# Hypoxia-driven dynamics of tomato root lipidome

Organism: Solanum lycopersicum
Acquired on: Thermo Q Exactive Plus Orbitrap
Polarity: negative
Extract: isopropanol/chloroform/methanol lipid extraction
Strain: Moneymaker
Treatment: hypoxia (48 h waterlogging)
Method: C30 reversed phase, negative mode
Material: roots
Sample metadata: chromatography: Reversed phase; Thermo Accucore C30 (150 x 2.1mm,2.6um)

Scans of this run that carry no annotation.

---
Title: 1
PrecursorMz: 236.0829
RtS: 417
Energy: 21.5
mz: [60.908,91.930,103.919,135.993,145.930,174.009,176.024,178.040,236.083]
intensity: [106,228,420,144,200,321,707,1000,261]

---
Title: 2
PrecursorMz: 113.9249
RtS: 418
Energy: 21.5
mz: [68.994,69.998,97.930,113.925]
intensity: [288,254,120,1000]

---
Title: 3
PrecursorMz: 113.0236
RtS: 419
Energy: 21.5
mz: [68.994]
intensity: [1000]

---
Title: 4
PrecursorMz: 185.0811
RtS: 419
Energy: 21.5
mz: [70.005,70.010,79.092,125.096,127.947,138.890,140.899,141.091,156.893,185.081]
intensity: [682,176,75,144,78,129,328,1000,522,665]

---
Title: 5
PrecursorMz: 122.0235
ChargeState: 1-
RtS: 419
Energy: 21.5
mz: [70.924,94.028,122.023]
intensity: [102,362,1000]

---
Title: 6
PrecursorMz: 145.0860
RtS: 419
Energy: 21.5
mz: [99.924,100.932,101.933,115.919,116.919,116.927]
intensity: [79,768,71,1000,108,44]

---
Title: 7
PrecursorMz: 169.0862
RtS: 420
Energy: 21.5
mz: [71.049,125.060,125.096,169.086]
intensity: [131,55,1000,422]

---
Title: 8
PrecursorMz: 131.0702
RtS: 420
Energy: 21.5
mz: [73.090,85.065,87.044,98.938,99.924,113.925,131.070]
intensity: [35,79,178,63,371,1000,204]

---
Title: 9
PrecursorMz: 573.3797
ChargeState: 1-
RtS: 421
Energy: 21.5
mz: [75.007,237.299,359.838,573.380]
intensity: [27,26,26,1000]

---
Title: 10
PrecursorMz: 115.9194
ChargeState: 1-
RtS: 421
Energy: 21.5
mz: [70.536,99.924,115.919]
intensity: [12,110,1000]

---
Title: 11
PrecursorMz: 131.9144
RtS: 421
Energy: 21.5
mz: [99.924,100.932,115.919]
intensity: [74,55,1000]

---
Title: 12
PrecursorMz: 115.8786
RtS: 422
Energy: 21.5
mz: [99.924]
intensity: [1000]
